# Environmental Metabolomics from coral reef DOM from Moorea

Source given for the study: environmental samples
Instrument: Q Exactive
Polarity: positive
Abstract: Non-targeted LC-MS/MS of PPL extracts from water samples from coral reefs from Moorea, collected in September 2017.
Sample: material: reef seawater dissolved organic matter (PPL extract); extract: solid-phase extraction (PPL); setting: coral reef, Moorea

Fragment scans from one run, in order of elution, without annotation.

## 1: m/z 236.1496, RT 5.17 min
>10%: [111.0442, 115.0755, 129.0548, 143.0705, 161.0811, 187.0967, 201.1124]
<10%: [83.0494, 97.0649, 159.0654]

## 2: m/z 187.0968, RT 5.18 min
>10%: [83.0494, 101.0599, 111.0443, 129.0549, 147.0655, 187.0970]
<10%: [95.0857, 127.0756, 141.0912, 169.0865]

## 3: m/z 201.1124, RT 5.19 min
>10%: [83.0494, 97.0650, 111.0443, 115.0756, 129.0548, 143.0705, 201.1125]
<10%: [141.0912, 161.0812, 169.0863]

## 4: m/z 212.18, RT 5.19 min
>10%: [152.1436, 170.1542, 212.1760]

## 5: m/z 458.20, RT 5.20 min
>10%: [257.1179, 299.1277, 345.1339, 363.1451, 373.1290, 377.1638, 391.1422, 405.1558, 409.1577, 423.1722]

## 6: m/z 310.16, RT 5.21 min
>10%: [190.1230, 218.1180, 246.1129, 278.1389]
<10%: [206.1176, 236.1285, 264.1239, 278.1046, 292.1190, 293.1382]

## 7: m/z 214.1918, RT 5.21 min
>10%: [154.1593, 196.1811, 214.1918]
<10%: [85.0762, 112.0870, 152.1438, 155.1434, 167.1546, 169.1703, 179.1545]

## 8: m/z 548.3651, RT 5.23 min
>10%: [87.0443, 89.0600, 99.0807, 133.0862, 177.1125, 531.3386]
<10%: [81.0702, 143.1070, 195.1232, 239.1496]

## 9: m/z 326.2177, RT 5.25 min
>10%: [89.0599, 115.0755, 127.0755, 133.0861, 177.1124, 277.1647]
<10%: [83.0494, 101.0599, 309.1909]

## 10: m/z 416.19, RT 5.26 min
>10%: [275.1282, 289.1075, 303.1228, 321.1339, 331.1178, 335.1494, 349.1291, 363.1447, 367.1397, 381.1552]

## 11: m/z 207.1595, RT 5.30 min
>10%: [89.0599, 101.0963, 133.0861]
<10%: [83.0858, 107.0705, 145.1226, 147.0637, 151.0968]

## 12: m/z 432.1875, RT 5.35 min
>10%: [259.0970, 277.1074, 291.1231, 305.1023, 319.1180, 337.1284, 365.1234, 379.1365, 383.1332, 397.1497]

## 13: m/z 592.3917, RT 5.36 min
>10%: [87.0443, 89.0599, 99.0806, 133.0861, 177.1124, 575.3651]
<10%: [81.0702, 131.0706, 143.1069, 239.1493]

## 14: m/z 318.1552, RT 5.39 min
>10%: [99.0442, 101.0599, 129.0548, 130.0865, 158.0815, 190.1076, 194.0815, 226.1078, 254.1026, 258.1337]

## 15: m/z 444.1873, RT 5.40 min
>10%: [303.1224, 331.1178, 349.1283, 359.1125, 363.1448, 377.1236, 381.1561, 391.1349, 395.1330, 409.1460]

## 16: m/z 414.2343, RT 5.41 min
>10%: [87.0442, 99.0442, 117.0547, 131.0704]
<10%: [161.0811, 175.0968, 414.2332]

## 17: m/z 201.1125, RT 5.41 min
>10%: [95.0857, 123.0806, 141.0911, 151.0756, 155.1068]
<10%: [81.0701, 111.0442, 129.0547, 133.0649, 169.0862]

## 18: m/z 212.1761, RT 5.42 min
>10%: [152.1433, 170.1538, 212.1756]
<10%: [110.0964]

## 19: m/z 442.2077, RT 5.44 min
>10%: [184.0737, 329.1389, 347.1131, 347.1501, 357.1343, 361.1285, 375.1467, 389.1625, 407.1328, 407.1791]

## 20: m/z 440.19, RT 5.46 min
>10%: [299.1288, 327.1244, 345.1352, 359.1509, 373.1299, 377.1614, 387.1417, 391.1420, 405.1543, 423.1672]

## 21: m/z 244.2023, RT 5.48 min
>10%: [152.1436, 170.1542, 212.1761]
<10%: [244.2032]

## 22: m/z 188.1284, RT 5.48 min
>10%: [88.1123, 114.0916, 119.0341, 156.1023, 174.1128, 188.1285]
<10%: [101.0236, 128.0708, 146.0813, 170.1177]

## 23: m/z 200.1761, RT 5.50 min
>10%: [140.1436, 182.1655, 200.1760]
<10%: [81.0702, 95.0605, 98.0716, 165.1389]

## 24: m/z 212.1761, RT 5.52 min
>10%: [152.1437, 170.1542, 212.1761]
<10%: [171.1494]

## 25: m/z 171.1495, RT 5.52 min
>10%: [83.0857, 89.0710, 171.1492]

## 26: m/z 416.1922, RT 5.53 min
>10%: [115.0756, 133.0862, 303.1231, 321.1339, 331.1181, 335.1497, 349.1291, 363.1446, 367.1393, 381.1555]

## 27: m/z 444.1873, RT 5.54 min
>10%: [289.1073, 303.1225, 331.1178, 349.1289, 363.1446, 377.1216, 391.1337, 395.1324, 409.1468, 427.1585]

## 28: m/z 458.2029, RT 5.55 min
>10%: [285.1122, 303.1224, 317.1388, 345.1341, 363.1447, 377.1640, 391.1412, 405.1553, 409.1539, 423.1702]

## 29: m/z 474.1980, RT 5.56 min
>10%: [301.1072, 315.1228, 329.1019, 333.1339, 361.1289, 379.1394, 389.1190, 407.1314, 425.1468, 439.1592]

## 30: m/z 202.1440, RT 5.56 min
>10%: [83.0858, 97.1014, 107.0857, 125.0963, 135.0806, 142.1229, 153.0913, 170.1178]
<10%: [124.1123, 152.1072]

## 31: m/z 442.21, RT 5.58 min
>10%: [301.1437, 329.1389, 347.1129, 347.1504, 361.1660, 375.1452, 389.1622, 393.1625, 407.1327, 407.1715]

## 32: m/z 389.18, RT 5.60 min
>10%: [86.0965, 95.0492, 107.0856, 109.0651, 121.0651, 215.1387, 216.1430, 289.1260, 357.1411, 371.1501]

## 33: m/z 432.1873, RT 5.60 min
>10%: [259.0965, 277.1073, 291.1228, 305.1017, 319.1180, 337.1283, 347.1124, 365.1235, 383.1326, 397.1484]

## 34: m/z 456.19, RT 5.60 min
>10%: [301.1071, 315.1228, 343.1181, 361.1286, 375.1433, 389.1182, 403.1821, 407.1300, 421.1428, 439.1538]

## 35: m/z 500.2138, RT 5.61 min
>10%: [327.1222, 359.1501, 387.1440, 405.1604, 415.1364, 433.1517, 447.1626, 447.3445, 451.1676, 465.1801]

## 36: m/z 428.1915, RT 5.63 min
>10%: [89.0599, 133.0861, 177.1125, 287.1277, 315.1228, 333.1335, 361.1288, 375.1442, 379.1401, 393.1544]

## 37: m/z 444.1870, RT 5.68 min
>10%: [89.0598, 117.0548, 133.0861, 289.1072, 317.1024, 331.1179, 349.1287, 377.1235, 395.1304, 409.1461]

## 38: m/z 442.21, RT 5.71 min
>10%: [141.0547, 169.0499, 201.0760, 329.1388, 347.1495, 375.1450, 389.1605, 393.1622, 407.1320, 407.1713]

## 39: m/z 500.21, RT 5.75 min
>10%: [174.1857, 299.1286, 327.1226, 373.1293, 387.1452, 405.1594, 433.1503, 447.1618, 451.1628, 465.1808]

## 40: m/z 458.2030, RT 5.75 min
>10%: [285.1122, 303.1230, 331.1182, 345.1340, 363.1450, 377.1629, 391.1390, 405.1516, 409.1525, 423.1676]

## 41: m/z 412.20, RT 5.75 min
>10%: [299.1273, 313.1433, 317.1384, 331.1541, 345.1339, 349.1656, 359.1490, 363.1454, 377.1602, 395.1746]

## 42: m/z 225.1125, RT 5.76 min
>10%: [119.0856, 147.0805, 165.0911]
<10%: [91.0543, 109.1013, 137.0598, 137.0961, 175.0755, 193.0859, 211.0966]

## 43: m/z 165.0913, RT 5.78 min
>10%: [91.0543, 119.0856, 147.0805, 165.0912]
<10%: [109.1012, 117.0700]

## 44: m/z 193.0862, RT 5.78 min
>10%: [91.0543, 119.0856, 137.0599, 147.0805, 165.0912]
<10%: [81.0701, 109.1013, 117.0700, 137.0961]

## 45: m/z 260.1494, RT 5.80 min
>10%: [147.0805, 165.0911, 193.0860, 211.0966, 225.1124]
<10%: [119.0856, 175.0755]

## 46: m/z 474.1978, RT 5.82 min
>10%: [301.1068, 319.1181, 347.1127, 361.1286, 365.1230, 379.1395, 407.1291, 425.1399, 439.1569, 447.3482]

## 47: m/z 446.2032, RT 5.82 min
>10%: [273.1127, 291.1230, 301.1070, 319.1177, 333.1333, 351.1443, 361.1283, 379.1390, 397.1515, 411.1678]

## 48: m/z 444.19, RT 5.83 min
>10%: [229.0865, 289.1074, 303.1228, 317.1023, 331.1177, 349.1289, 363.1444, 377.1234, 395.1307, 409.1456]

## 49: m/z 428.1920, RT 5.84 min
>10%: [89.0599, 103.0392, 315.1229, 333.1338, 347.1498, 361.1287, 365.1606, 375.1420, 379.1396, 393.1543]

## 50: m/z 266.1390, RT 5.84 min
>10%: [146.0965, 206.1178, 266.1388]
<10%: [115.0754, 119.0730, 120.0809, 121.0648, 135.0805]

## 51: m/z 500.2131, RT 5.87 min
>10%: [299.1277, 327.1230, 355.1179, 387.1436, 405.1582, 433.1511, 447.1572, 447.3474, 451.1622, 465.1745]

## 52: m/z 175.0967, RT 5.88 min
>10%: [83.0493, 97.0648, 111.0441, 115.0754, 129.0546, 143.0703, 161.0809]

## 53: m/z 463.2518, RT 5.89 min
>10%: [463.2499]
<10%: [109.0651, 223.1124, 265.1226, 311.1270, 413.1653, 431.1364, 431.1860, 445.1920, 447.3506]

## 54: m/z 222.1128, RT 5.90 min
>10%: [105.0701, 148.0759, 208.0972, 222.1127]
<10%: [83.0494, 115.0755, 122.0966, 162.0910, 173.0810, 190.0867]

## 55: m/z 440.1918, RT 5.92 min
>10%: [285.1122, 299.1279, 327.1227, 345.1339, 359.1492, 373.1287, 391.1387, 405.1514, 408.1694, 423.1629]

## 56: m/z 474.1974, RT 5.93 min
>10%: [301.1073, 315.1228, 319.1181, 333.1334, 347.1126, 361.1286, 379.1396, 407.1285, 425.1416, 439.1539]

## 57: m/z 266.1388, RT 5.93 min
>10%: [146.0966, 206.1180, 266.1392]
<10%: [119.0730, 120.0810, 121.0650, 133.0650, 135.0808, 178.0863, 234.1126]

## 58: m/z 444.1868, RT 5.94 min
>10%: [303.1232, 317.1022, 331.1180, 335.1129, 349.1291, 363.1447, 377.1233, 381.1541, 395.1302, 409.1443]

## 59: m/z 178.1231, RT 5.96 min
>10%: [105.0701, 122.0966, 178.1230]

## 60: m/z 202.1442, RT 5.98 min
>10%: [86.0967, 128.1072, 160.1336, 170.1179]
<10%: [142.1230, 142.1594, 146.1178, 202.1438]

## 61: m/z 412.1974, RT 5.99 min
>10%: [271.1333, 299.1279, 317.1388, 331.1545, 345.1337, 349.1656, 359.1492, 363.1454, 377.1602, 395.1734]

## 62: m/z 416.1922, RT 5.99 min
>10%: [261.1126, 289.1075, 303.1229, 321.1337, 335.1495, 339.1446, 349.1287, 353.1604, 367.1402, 381.1544]

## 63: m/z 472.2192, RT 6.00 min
>10%: [89.0599, 103.0392, 117.0548, 359.1502, 377.1231, 377.1610, 405.1594, 419.1724, 423.1750, 437.1916]

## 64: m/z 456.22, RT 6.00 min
>10%: [315.1227, 329.1389, 343.1176, 343.1554, 361.1286, 389.1178, 403.1820, 407.1273, 421.1404, 421.1902]

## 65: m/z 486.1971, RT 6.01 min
>10%: [117.0548, 159.0657, 331.1183, 345.1343, 359.1126, 373.1268, 391.1361, 419.1246, 437.1384, 451.1523]

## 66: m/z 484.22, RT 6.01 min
>10%: [283.1331, 311.1278, 329.1389, 343.1552, 371.1501, 389.1635, 417.1587, 431.1703, 435.1725, 449.1897]

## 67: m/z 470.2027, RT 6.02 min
>10%: [155.0110, 343.1182, 357.1335, 375.1444, 389.1620, 403.1368, 407.1737, 421.1494, 435.1621, 453.1748]

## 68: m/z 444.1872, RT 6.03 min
>10%: [289.1078, 303.1233, 317.1025, 331.1178, 335.1124, 349.1291, 367.1378, 377.1236, 395.1309, 409.1442]

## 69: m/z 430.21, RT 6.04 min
>10%: [257.1179, 289.1079, 303.1231, 317.1392, 335.1126, 335.1499, 363.1451, 377.1606, 381.1566, 395.1709]

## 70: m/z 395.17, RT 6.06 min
>10%: [239.1081, 257.1168, 271.1334, 299.1286, 303.1246, 317.1391, 345.1357, 363.1503, 377.1600, 395.1727]

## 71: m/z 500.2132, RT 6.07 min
>10%: [327.1234, 345.1345, 355.1175, 373.1264, 387.1437, 405.1564, 433.1481, 447.3448, 451.1608, 465.1741]

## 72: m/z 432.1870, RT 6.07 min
>10%: [155.0706, 259.0970, 277.1077, 305.1021, 319.1179, 323.1131, 337.1285, 365.1233, 383.1310, 397.1457]

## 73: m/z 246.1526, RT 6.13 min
>10%: [109.1014, 135.1171, 169.1049, 229.1262]
<10%: [93.0701, 107.0858, 113.0422, 127.0578, 133.1014, 186.1315]

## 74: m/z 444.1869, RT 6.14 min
>10%: [289.1078, 303.1229, 317.1028, 331.1183, 331.1548, 349.1291, 377.1236, 395.1305, 409.1419, 409.1884]

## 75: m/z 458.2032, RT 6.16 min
>10%: [285.1127, 303.1234, 331.1183, 345.1342, 363.1449, 373.1265, 377.1624, 391.1386, 409.1509, 423.1637]

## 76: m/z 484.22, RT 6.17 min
>10%: [329.1393, 343.1551, 371.1494, 389.1634, 399.1438, 417.1578, 431.1725, 435.1725, 449.1867, 467.1996]

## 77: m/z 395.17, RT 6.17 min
>10%: [229.1227, 257.1172, 271.1336, 299.1284, 303.1243, 317.1393, 345.1345, 363.1488, 377.1597, 395.1721]

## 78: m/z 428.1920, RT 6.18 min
>10%: [273.1128, 308.1497, 315.1229, 319.1179, 333.1336, 361.1285, 365.1601, 379.1378, 393.1516, 411.1651]

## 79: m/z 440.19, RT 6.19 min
>10%: [285.1125, 317.1395, 327.1230, 345.1339, 359.1491, 373.1270, 377.1610, 391.1365, 405.1501, 423.1610]

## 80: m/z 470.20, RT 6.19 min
>10%: [315.1228, 329.1390, 343.1184, 357.1335, 375.1442, 389.1608, 403.1365, 421.1483, 435.1624, 453.1751]

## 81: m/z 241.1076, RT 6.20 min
>10%: [107.0857, 135.0806, 139.0756, 163.0757, 167.0706, 191.0706, 223.0969]
<10%: [147.0806, 181.0862, 209.0812]

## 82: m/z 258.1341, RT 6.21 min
>10%: [135.0806, 163.0757, 167.0706, 191.0706, 209.0812, 223.0970, 241.1075]
<10%: [107.0857, 139.0756, 227.0918]

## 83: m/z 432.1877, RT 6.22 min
>10%: [231.1022, 259.0970, 277.1078, 291.1230, 305.1022, 319.1182, 337.1287, 365.1235, 383.1315, 397.1457]

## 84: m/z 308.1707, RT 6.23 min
>10%: [87.0443, 101.0600, 119.0706, 137.0964, 155.0707, 173.0813, 187.0969, 191.0916, 205.1076, 211.1333]

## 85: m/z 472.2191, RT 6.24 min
>10%: [299.1281, 327.1234, 345.1344, 359.1500, 377.1223, 377.1610, 387.1440, 405.1590, 423.1732, 437.1881]

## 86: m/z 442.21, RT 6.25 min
>10%: [287.1282, 315.1230, 329.1387, 347.1497, 361.1658, 375.1448, 389.1601, 393.1581, 407.1731, 425.1871]

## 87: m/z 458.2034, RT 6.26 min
>10%: [285.1125, 303.1230, 317.1390, 331.1179, 345.1339, 349.1291, 363.1446, 391.1368, 409.1497, 423.1639]

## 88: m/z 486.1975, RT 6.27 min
>10%: [89.0599, 99.0443, 341.1392, 373.1254, 373.1692, 391.1353, 419.1816, 451.1459, 451.2002, 486.1936]

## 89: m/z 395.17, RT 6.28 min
>10%: [229.1227, 257.1179, 271.1335, 285.1127, 299.1281, 303.1244, 317.1391, 345.1339, 363.1494, 395.1716]

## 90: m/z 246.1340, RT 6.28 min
>10%: [137.0600, 183.0656, 197.0812]
<10%: [81.0702, 165.0550]

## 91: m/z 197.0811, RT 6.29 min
>10%: [137.0599, 137.0962, 165.0913]
<10%: [81.0701, 109.0650, 119.0857, 123.0806, 147.0807]

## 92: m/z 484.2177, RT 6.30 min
>10%: [311.1284, 357.1338, 371.1496, 389.1628, 399.1442, 417.1565, 431.1694, 435.1721, 449.1843, 467.2009]

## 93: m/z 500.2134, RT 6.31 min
>10%: [299.1280, 313.1074, 327.1235, 359.1502, 373.1271, 387.1430, 405.1543, 433.1457, 451.1621, 465.1738]

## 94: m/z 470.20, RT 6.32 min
>10%: [89.0600, 99.0442, 133.0862, 297.1126, 329.1389, 357.1335, 375.1451, 403.1362, 421.1464, 435.1592]

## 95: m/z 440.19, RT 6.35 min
>10%: [285.1131, 299.1280, 327.1230, 345.1339, 373.1244, 377.1605, 391.1370, 405.1492, 405.1940, 423.1611]

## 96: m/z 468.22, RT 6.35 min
>10%: [313.1439, 355.1556, 373.1247, 373.1696, 401.1661, 415.1751, 419.1342, 419.1841, 433.1946, 451.2077]

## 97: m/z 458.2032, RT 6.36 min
>10%: [285.1123, 317.1392, 331.1182, 345.1339, 349.1288, 363.1450, 377.1624, 391.1382, 409.1497, 423.1621]

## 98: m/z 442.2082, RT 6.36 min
>10%: [287.1284, 315.1229, 329.1386, 333.1338, 347.1496, 375.1448, 389.1598, 393.1588, 407.1730, 425.1866]

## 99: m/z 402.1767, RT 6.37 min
>10%: [247.0968, 289.1442, 307.1184, 325.1292, 335.1134, 335.1502, 339.1458, 353.1242, 367.1393, 367.1768]

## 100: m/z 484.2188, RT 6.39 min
>10%: [311.1282, 329.1387, 343.1552, 357.1341, 371.1498, 389.1623, 417.1555, 431.1686, 435.1709, 449.1838]
